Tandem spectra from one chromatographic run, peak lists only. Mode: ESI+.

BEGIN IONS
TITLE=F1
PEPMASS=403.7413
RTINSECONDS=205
89.060 100
103.037 9
133.085 95
144.079 26
155.099 9
166.091 44
177.110 55
188.103 59
189.047 9
199.128 11
210.114 28
221.140 23
232.133 30
243.151 14
254.145 27
384.741 15
395.229 51
395.727 16
END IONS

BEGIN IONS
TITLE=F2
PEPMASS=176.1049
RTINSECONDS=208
113.071 9
116.069 7
116.994 6
131.003 9
150.973 7
176.103 100
END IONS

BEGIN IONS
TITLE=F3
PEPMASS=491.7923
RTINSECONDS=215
89.059 97
133.085 100
144.077 36
166.091 31
177.113 71
188.103 47
210.117 35
221.139 25
232.129 28
254.145 28
265.166 15
276.150 11
472.289 17
480.797 11
481.306 23
483.281 69
483.782 21
491.786 35
END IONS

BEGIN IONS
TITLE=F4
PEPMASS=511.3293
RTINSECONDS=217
89.060 76
133.087 100
166.089 25
177.112 61
188.104 25
210.118 42
221.139 28
232.132 31
243.155 14
254.140 22
494.299 17
502.816 41
503.319 26
503.821 16
505.291 68
505.793 37
509.280 20
511.333 17
END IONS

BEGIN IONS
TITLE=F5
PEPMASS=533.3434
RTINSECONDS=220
89.058 66
133.085 100
149.025 20
177.111 58
188.105 20
193.048 51
210.115 28
237.075 59
243.154 24
254.141 20
519.240 23
524.832 23
525.343 25
527.303 51
527.808 28
530.267 30
530.764 39
531.282 16
END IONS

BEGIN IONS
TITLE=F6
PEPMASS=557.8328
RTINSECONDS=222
89.060 78
133.085 80
134.089 11
144.076 17
166.090 24
177.113 32
188.103 23
210.116 15
221.139 14
254.146 21
276.158 21
546.840 25
547.346 26
549.323 81
549.822 49
550.326 11
555.359 21
557.829 100
END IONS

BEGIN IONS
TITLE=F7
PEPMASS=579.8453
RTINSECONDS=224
89.060 100
133.085 89
144.078 18
177.113 58
188.103 13
193.049 29
221.137 27
232.129 16
237.076 25
254.144 16
563.270 18
568.860 33
569.356 14
571.336 53
571.830 41
577.370 27
577.872 15
579.845 91
END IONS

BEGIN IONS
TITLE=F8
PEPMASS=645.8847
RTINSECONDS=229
89.060 63
133.086 60
144.077 14
177.114 35
221.139 15
232.133 21
254.143 13
265.165 13
298.176 8
626.376 9
634.897 40
635.397 22
637.376 38
637.871 31
638.381 17
643.408 48
643.916 32
645.883 100
END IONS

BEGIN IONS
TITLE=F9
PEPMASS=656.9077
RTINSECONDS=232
87.042 13
89.061 93
133.086 100
146.093 10
159.099 9
166.093 11
177.113 58
188.102 9
199.128 12
221.138 27
232.129 13
243.149 10
252.175 14
254.142 16
317.703 11
529.327 9
655.350 23
656.908 27
END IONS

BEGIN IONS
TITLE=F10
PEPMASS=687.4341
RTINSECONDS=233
87.042 9
89.059 39
117.093 9
133.085 48
144.074 9
166.090 13
175.112 10
177.112 50
210.120 9
254.148 10
265.166 11
295.695 14
678.925 26
679.422 29
679.922 16
681.400 26
681.897 18
687.431 100
END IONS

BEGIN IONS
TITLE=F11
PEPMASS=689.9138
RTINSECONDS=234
89.059 79
124.079 19
131.072 14
133.085 100
155.099 28
177.112 84
199.127 27
221.141 17
243.151 24
265.168 19
283.179 12
309.190 13
678.918 25
681.404 12
681.898 15
687.445 24
687.930 32
689.914 34
END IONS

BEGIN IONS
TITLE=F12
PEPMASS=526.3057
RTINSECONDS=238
89.061 62
124.080 13
131.071 8
133.086 100
144.076 27
166.090 34
177.114 43
188.105 21
189.045 10
190.123 8
210.118 22
221.135 35
232.131 19
254.147 15
265.157 9
279.820 11
520.632 21
524.256 8
END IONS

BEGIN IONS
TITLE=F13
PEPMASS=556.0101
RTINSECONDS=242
80.054 20
89.059 94
102.068 23
124.082 17
131.073 8
133.087 100
144.080 15
146.093 16
155.101 23
166.089 23
175.099 10
177.112 79
188.102 33
199.128 20
210.116 12
221.140 21
232.129 21
243.152 17
END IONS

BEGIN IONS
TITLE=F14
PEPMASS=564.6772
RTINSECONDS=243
80.054 8
87.043 12
89.059 73
90.063 9
102.069 26
124.081 25
131.072 8
133.086 100
146.095 20
155.100 34
166.091 12
168.108 11
177.112 73
199.126 29
221.139 39
232.131 7
243.153 16
265.165 13
END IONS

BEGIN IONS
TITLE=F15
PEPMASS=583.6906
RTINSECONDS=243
87.041 15
89.059 68
133.086 100
144.075 13
166.091 47
177.114 52
188.100 21
199.124 18
210.117 20
215.128 13
221.145 24
232.128 34
254.149 19
265.160 27
570.353 14
578.359 17
579.333 14
583.691 19
END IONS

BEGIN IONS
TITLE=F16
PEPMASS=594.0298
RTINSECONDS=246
87.046 19
89.059 73
102.070 13
103.028 7
124.077 10
132.073 7
133.087 100
146.095 22
155.100 47
175.103 8
177.112 77
188.109 7
190.123 10
199.124 38
210.113 11
221.139 38
243.152 14
371.225 9
END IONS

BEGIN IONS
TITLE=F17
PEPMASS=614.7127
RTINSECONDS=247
87.045 31
89.060 82
90.064 14
102.069 20
133.088 100
134.091 13
144.079 14
155.098 24
177.112 82
188.106 17
199.127 20
210.121 22
221.140 37
232.132 14
243.148 15
265.165 24
315.204 13
353.225 21
END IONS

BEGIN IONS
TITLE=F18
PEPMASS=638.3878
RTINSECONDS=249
80.054 20
87.042 19
89.060 57
102.068 21
124.080 8
133.087 100
155.098 22
159.099 9
166.093 11
168.108 17
177.113 79
190.123 10
199.126 10
221.102 11
221.138 27
243.157 20
265.166 17
327.203 9
END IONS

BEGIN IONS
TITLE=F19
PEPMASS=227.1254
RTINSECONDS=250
84.097 1
109.103 1
131.052 1
153.051 1
169.021 1
171.062 1
175.963 2
179.060 9
179.829 1
180.063 32
186.958 1
188.176 1
192.147 2
207.054 10
208.058 72
209.064 6
225.065 4
227.126 100
END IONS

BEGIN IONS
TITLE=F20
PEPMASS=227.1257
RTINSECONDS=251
105.936 2
123.113 3
145.954 1
155.104 2
162.005 2
179.057 2
180.065 11
182.078 2
193.119 2
197.069 1
204.973 1
207.052 2
208.059 21
209.062 4
218.238 2
223.087 2
225.060 3
227.125 100
END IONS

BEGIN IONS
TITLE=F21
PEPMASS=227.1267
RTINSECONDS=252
107.088 4
114.974 4
120.079 4
159.010 4
159.117 3
177.956 5
179.056 3
180.057 4
190.081 5
207.059 4
208.057 31
209.063 6
225.061 4
227.126 100
END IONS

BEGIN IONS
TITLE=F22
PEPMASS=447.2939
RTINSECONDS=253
85.064 2
128.069 6
135.114 2
138.093 2
147.116 2
219.120 2
227.076 2
273.226 3
315.122 2
413.315 2
428.315 35
429.319 20
430.333 46
431.336 11
432.331 3
445.263 3
445.296 3
447.293 100
END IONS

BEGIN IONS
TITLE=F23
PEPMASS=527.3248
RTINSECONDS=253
89.059 70
102.067 20
115.078 10
124.082 32
133.086 100
144.083 12
146.095 28
155.100 19
158.099 11
166.090 13
168.111 11
177.111 41
199.126 16
210.116 18
212.131 11
219.123 13
221.140 11
243.154 15
END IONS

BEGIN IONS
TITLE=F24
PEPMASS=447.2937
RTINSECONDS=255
80.056 2
89.062 4
128.072 5
133.068 2
133.086 2
144.084 2
161.136 6
177.112 3
193.048 6
237.078 2
240.111 2
397.277 3
411.259 2
428.315 68
429.321 17
430.329 24
431.328 9
447.294 100
END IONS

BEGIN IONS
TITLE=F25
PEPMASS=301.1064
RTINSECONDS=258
111.038 2
121.029 31
121.097 1
122.033 5
129.065 1
137.965 2
148.082 2
174.099 2
182.051 2
185.117 2
202.842 2
215.070 100
216.074 12
238.207 2
241.126 2
278.025 2
299.243 2
301.106 39
END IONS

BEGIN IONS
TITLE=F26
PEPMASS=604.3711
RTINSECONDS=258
80.052 11
87.043 19
89.059 38
102.068 41
133.086 100
144.077 16
146.095 27
155.098 19
177.111 63
199.130 11
210.119 15
221.138 37
232.130 13
243.149 11
254.144 20
265.161 10
276.154 10
315.206 11
END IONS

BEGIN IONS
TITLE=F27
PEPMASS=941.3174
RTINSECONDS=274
89.059 63
102.067 28
117.094 20
124.083 19
131.070 14
133.085 100
166.094 13
177.115 61
201.115 12
221.140 34
243.153 27
309.194 16
357.286 14
358.284 13
529.325 17
938.811 24
939.086 21
939.788 12
END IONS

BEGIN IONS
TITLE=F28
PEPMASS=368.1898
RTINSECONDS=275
78.039 7
80.049 7
109.102 10
119.090 8
132.012 11
149.095 13
156.993 7
169.036 8
222.100 7
226.151 8
227.131 10
276.001 7
277.218 10
285.263 10
308.165 17
309.171 7
322.199 13
368.192 100
END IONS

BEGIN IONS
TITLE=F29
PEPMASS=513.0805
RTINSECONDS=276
80.054 26
87.043 18
89.059 38
102.068 29
124.082 42
133.085 48
146.093 23
155.100 19
163.041 16
168.108 11
175.094 11
177.112 39
221.136 12
262.994 65
264.990 36
349.029 100
350.031 12
351.026 26
END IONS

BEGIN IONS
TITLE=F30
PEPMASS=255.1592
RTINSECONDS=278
86.098 8
95.090 16
121.062 8
125.119 10
137.097 8
149.093 8
149.135 26
151.147 25
162.037 11
168.147 8
177.133 12
193.165 7
194.163 9
195.138 100
196.141 16
199.103 5
239.149 7
244.063 10
END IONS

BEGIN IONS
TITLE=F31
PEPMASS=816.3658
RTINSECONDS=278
80.055 14
89.061 69
102.068 16
133.086 23
155.095 12
166.091 14
177.111 29
190.123 14
193.050 26
221.142 16
243.150 30
359.074 15
385.093 100
386.093 37
429.120 55
474.162 14
799.334 21
816.367 53
END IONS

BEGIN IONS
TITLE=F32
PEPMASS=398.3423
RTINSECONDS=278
396.325 5
398.342 100
END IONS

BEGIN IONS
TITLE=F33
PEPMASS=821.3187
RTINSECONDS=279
87.040 10
89.059 11
133.086 13
164.105 6
168.105 5
190.121 6
232.130 8
261.061 8
263.144 6
285.210 5
359.688 5
397.274 11
429.112 8
442.227 7
575.191 5
724.665 6
801.313 6
821.320 100
END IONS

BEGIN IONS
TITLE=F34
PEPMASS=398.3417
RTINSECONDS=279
396.325 5
398.342 100
END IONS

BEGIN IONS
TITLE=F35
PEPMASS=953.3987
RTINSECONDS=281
177.115 9
266.166 8
340.143 6
390.136 8
429.116 8
431.120 9
465.292 9
482.346 7
485.241 8
517.171 8
586.180 7
601.009 6
637.708 6
662.777 9
792.458 8
911.761 10
949.440 7
953.397 100
END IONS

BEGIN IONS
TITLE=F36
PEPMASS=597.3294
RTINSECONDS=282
87.047 4
89.061 7
102.069 6
124.079 6
133.088 12
155.101 3
177.111 8
220.123 3
225.103 3
239.118 3
251.084 3
254.142 3
271.150 3
482.262 4
581.288 5
582.284 4
595.359 3
597.335 100
END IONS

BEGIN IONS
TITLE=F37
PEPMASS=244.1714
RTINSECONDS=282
86.097 4
119.085 8
122.096 5
126.961 4
159.068 7
160.071 11
165.020 5
170.108 5
172.078 8
184.168 5
185.097 4
186.090 5
226.082 8
244.172 100
END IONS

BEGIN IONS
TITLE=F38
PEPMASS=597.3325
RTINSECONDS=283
89.058 6
117.065 3
124.081 10
133.084 11
146.092 8
188.102 3
200.118 3
221.138 8
224.088 4
247.136 4
251.088 5
296.691 4
311.817 4
332.207 5
498.227 3
544.688 3
581.282 7
597.332 100
END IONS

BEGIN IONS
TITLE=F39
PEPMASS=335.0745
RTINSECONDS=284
121.028 36
138.993 2
154.991 12
155.999 2
157.991 2
173.128 3
195.123 3
246.147 2
249.032 100
250.033 18
251.029 16
252.023 2
292.954 2
297.153 2
303.157 3
315.162 2
330.070 4
333.204 3
END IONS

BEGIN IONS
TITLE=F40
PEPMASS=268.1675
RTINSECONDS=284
79.053 7
98.102 10
124.119 10
153.031 10
159.070 47
160.074 10
166.128 5
172.079 6
198.089 27
199.102 14
212.919 7
224.118 6
224.211 10
241.061 13
249.107 7
254.152 11
255.029 8
268.171 100
END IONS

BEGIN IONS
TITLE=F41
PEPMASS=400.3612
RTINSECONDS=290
109.098 1
142.028 1
147.116 1
166.077 1
201.050 3
325.389 1
326.061 1
398.342 22
400.358 100
END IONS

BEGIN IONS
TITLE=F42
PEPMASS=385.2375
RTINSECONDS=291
120.032 50
123.041 42
131.085 88
175.110 58
177.125 60
181.120 43
199.135 49
205.122 40
213.129 50
231.140 48
253.185 46
272.213 49
291.177 65
321.225 45
339.237 48
366.208 40
383.168 100
383.271 75
END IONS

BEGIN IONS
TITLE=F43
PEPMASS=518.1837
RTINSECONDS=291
121.100 4
165.064 4
166.078 15
167.076 4
172.078 3
199.144 3
201.046 42
203.045 12
203.152 3
215.175 3
260.166 100
261.170 26
311.241 3
399.336 4
401.131 6
463.288 4
464.294 4
518.185 4
END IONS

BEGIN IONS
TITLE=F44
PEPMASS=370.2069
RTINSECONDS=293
95.055 13
109.104 11
129.073 12
132.010 17
133.012 11
161.137 20
197.142 9
199.068 13
246.893 10
249.152 10
264.172 13
271.907 13
310.183 14
313.944 13
319.757 11
322.130 10
327.113 10
370.206 100
END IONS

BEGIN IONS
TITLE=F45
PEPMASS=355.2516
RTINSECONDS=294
87.042 5
99.082 5
101.097 5
103.075 9
121.099 8
145.098 5
147.120 4
158.156 5
171.116 8
211.049 5
213.169 5
249.052 5
295.100 6
310.100 5
316.221 7
323.161 5
325.227 5
355.247 100
END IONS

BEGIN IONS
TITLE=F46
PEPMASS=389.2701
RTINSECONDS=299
91.056 29
119.084 19
121.099 23
125.869 15
137.092 17
147.034 16
147.114 27
148.121 20
159.114 26
163.075 18
181.096 17
193.168 16
201.046 14
207.141 20
223.148 15
354.252 27
371.256 33
389.265 100
END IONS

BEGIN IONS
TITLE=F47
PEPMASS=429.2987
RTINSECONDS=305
129.064 9
133.066 48
133.103 11
147.118 9
149.133 11
154.926 9
159.115 9
185.131 12
213.165 9
215.139 10
268.178 11
285.225 9
297.134 19
383.297 14
406.158 9
413.305 31
427.192 10
429.295 100
END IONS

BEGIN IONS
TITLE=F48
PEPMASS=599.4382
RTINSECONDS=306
89.058 12
117.092 100
133.062 22
133.085 11
135.084 14
171.133 12
175.134 76
188.097 15
210.107 11
233.175 45
234.178 30
291.215 19
299.168 27
317.178 35
349.255 15
596.390 23
597.341 83
599.447 60
END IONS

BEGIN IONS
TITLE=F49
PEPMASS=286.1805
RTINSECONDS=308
130.062 5
146.059 6
162.055 5
173.078 5
174.056 5
175.063 7
184.076 11
196.078 17
197.077 8
198.091 7
199.092 5
201.053 15
210.096 6
211.093 5
214.129 6
217.083 6
284.167 18
286.180 100
END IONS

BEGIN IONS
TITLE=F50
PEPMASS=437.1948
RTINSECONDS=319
98.986 3
128.103 4
191.144 3
211.162 4
221.142 3
233.043 4
271.275 4
341.051 3
343.266 4
357.251 4
391.045 4
399.656 3
407.163 5
412.045 4
423.171 5
425.170 5
430.178 4
437.197 100
END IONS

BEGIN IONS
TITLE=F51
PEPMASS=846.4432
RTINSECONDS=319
119.084 50
120.090 8
134.002 8
135.080 42
173.081 9
185.159 7
247.147 7
282.138 7
348.001 8
415.209 100
416.212 45
432.233 50
433.251 10
437.197 24
768.669 7
842.350 8
843.354 8
843.411 8
END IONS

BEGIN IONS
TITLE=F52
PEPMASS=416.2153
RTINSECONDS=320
99.045 3
103.050 2
109.101 2
111.045 2
119.085 100
120.089 17
121.101 3
129.054 2
135.080 17
145.062 2
227.182 2
237.079 2
247.202 2
306.972 3
381.327 4
398.331 3
399.326 4
416.211 3
END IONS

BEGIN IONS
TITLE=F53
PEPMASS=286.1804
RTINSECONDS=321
106.086 4
146.060 2
159.068 6
162.057 4
172.075 4
174.054 2
175.061 3
176.071 2
183.070 8
184.076 13
185.082 2
186.055 2
188.071 3
198.093 11
199.096 4
212.106 3
226.123 3
286.181 100
END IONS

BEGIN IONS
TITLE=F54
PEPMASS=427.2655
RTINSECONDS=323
97.102 2
155.011 2
211.205 2
216.062 2
254.246 6
255.249 2
285.242 100
286.247 19
287.246 2
365.213 6
366.211 2
408.252 18
409.258 3
424.324 4
425.202 2
425.241 2
425.326 7
427.268 8
END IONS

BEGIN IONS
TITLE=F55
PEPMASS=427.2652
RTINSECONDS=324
95.086 4
159.117 3
216.065 11
254.246 7
255.250 5
285.242 100
286.243 18
365.210 12
366.217 3
387.156 3
408.248 14
411.328 3
423.179 3
424.322 6
425.253 3
425.314 5
425.356 4
427.261 15
END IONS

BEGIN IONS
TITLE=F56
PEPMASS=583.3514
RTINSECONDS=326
95.084 2
122.105 2
133.089 4
158.107 3
177.114 4
225.101 4
251.081 3
286.187 3
409.150 3
472.809 3
521.268 3
523.285 2
524.272 2
569.321 2
581.246 2
581.300 3
581.380 2
583.354 100
END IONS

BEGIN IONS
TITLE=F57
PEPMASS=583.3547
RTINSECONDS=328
89.061 5
118.077 2
145.047 3
177.114 3
225.094 4
235.793 3
248.104 3
250.825 2
251.081 4
252.089 5
255.112 2
255.145 2
296.095 2
463.229 2
555.346 3
581.292 4
581.377 2
583.353 100
END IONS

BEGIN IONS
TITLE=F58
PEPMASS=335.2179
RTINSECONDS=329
105.038 6
105.070 9
135.100 7
148.107 6
171.003 7
173.139 7
175.078 6
197.032 7
224.087 5
238.100 9
249.187 5
250.000 7
275.158 10
294.173 7
309.110 10
317.272 7
333.198 15
335.220 100
END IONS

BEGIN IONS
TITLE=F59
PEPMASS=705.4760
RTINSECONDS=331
121.102 2
135.117 2
149.061 3
163.150 3
195.140 5
215.178 4
243.209 2
247.170 4
337.252 3
339.266 6
355.263 16
356.266 4
357.279 100
358.281 26
359.282 3
373.275 13
374.277 4
375.289 7
END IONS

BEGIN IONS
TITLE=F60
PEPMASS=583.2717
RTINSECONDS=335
131.087 6
133.104 8
159.115 7
201.162 11
205.198 5
225.101 8
251.083 11
272.200 5
299.226 6
401.230 8
404.222 8
461.258 7
463.240 14
464.229 7
521.273 10
523.261 19
581.291 47
583.269 100
END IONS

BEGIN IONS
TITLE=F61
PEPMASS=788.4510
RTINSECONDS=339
195.004 14
201.167 5
268.279 5
295.165 5
299.258 22
336.285 6
348.750 6
401.202 9
417.145 6
419.214 59
420.234 6
427.187 5
462.260 100
463.261 24
476.286 6
543.347 5
549.616 5
780.928 5
END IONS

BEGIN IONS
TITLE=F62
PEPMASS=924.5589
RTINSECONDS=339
83.083 5
99.041 5
159.117 4
166.052 5
177.110 5
265.759 6
299.259 63
337.204 4
379.030 5
379.232 5
422.268 8
440.277 100
441.280 32
442.303 5
507.266 11
672.298 5
789.362 5
828.543 5
END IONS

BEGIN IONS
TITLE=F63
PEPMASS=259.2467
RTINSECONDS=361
90.056 2
107.064 2
110.104 2
158.032 3
172.104 2
212.240 6
213.243 7
230.247 100
231.251 24
232.182 2
240.232 32
240.271 11
241.234 11
241.278 4
242.231 2
259.247 46
END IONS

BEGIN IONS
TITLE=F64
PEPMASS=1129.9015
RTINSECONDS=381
135.117 3
149.133 3
163.148 3
177.164 3
195.139 4
209.154 3
249.185 4
263.201 4
323.274 5
341.285 10
359.295 100
360.298 25
361.301 4
735.593 9
736.595 5
753.603 45
754.607 24
755.609 6
END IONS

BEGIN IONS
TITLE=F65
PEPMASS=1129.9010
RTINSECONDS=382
149.133 3
163.149 3
177.165 3
195.138 4
209.154 3
249.185 4
263.201 3
323.274 5
341.284 10
342.288 3
359.295 100
360.298 26
361.301 3
735.592 11
736.596 6
753.602 51
754.606 27
755.609 7
END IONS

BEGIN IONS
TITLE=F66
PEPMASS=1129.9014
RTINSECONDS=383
149.132 4
163.149 3
177.163 4
195.139 5
209.155 4
249.185 4
263.201 4
323.274 6
341.284 12
342.287 3
359.295 100
360.298 25
361.301 3
735.595 6
736.598 3
753.603 32
754.605 18
755.610 5
END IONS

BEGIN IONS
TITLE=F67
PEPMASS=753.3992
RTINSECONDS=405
89.058 4
242.287 4
325.272 6
393.278 4
453.301 11
511.339 4
513.320 8
573.341 9
574.347 7
631.384 4
633.362 15
691.401 7
693.384 29
694.385 7
749.393 4
751.421 28
751.519 44
753.406 100
END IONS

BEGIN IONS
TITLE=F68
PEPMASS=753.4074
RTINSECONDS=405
133.086 10
145.098 4
325.274 6
393.279 5
453.295 9
513.316 10
514.322 6
573.341 10
574.347 4
633.364 12
634.367 6
691.401 5
693.383 19
694.390 9
750.427 5
751.424 25
751.518 50
753.404 100
END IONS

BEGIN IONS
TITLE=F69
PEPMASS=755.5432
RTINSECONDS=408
357.280 14
358.284 25
359.285 19
360.291 6
381.261 100
382.263 20
383.268 6
453.298 7
513.316 6
573.335 7
574.349 5
633.354 10
693.385 19
751.520 11
752.432 8
752.523 13
753.403 85
753.536 5
END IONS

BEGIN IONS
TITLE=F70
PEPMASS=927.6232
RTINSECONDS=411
89.057 1
133.085 1
177.113 1
625.378 1
626.375 1
685.386 1
745.411 1
805.441 1
806.437 1
865.453 2
866.469 1
923.505 3
923.671 13
924.497 3
924.674 5
925.480 22
925.690 1
927.624 100
END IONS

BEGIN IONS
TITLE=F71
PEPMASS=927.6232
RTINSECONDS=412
89.060 2
119.085 2
133.088 2
505.332 2
565.347 2
625.372 3
685.382 2
745.418 5
746.414 2
805.439 2
865.464 4
866.460 2
923.498 4
923.672 8
924.509 3
924.675 6
925.478 31
927.626 100
END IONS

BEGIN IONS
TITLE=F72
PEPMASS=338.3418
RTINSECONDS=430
83.086 7
97.062 7
97.098 7
121.101 12
125.128 10
153.129 11
155.056 7
156.138 13
163.151 8
170.162 10
196.192 9
205.197 8
223.234 6
260.187 6
268.296 27
269.304 8
303.306 10
338.339 100
END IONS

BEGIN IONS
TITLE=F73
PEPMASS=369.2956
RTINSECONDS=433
132.093 11
137.134 9
147.119 14
148.116 14
151.148 9
175.152 8
189.176 12
201.133 10
206.105 8
212.090 9
215.182 11
233.222 10
249.259 11
257.221 11
264.932 13
274.263 12
332.311 9
369.296 100
END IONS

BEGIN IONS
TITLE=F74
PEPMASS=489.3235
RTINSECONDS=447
89.061 14
133.085 4
155.101 2
166.093 4
177.112 4
188.106 2
210.118 6
232.133 5
276.153 3
283.260 3
329.187 3
333.193 2
373.723 3
478.338 7
478.832 4
486.842 4
487.335 5
489.322 100
END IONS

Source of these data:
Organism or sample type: Homo sapiens
Instrument: maXis impact HD
Material: stool (fecal swab)
Extract: 90% ethanol-water
Method: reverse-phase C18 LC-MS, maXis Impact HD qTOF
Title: American Gut Phase 1 - Metabolomics
MassIVE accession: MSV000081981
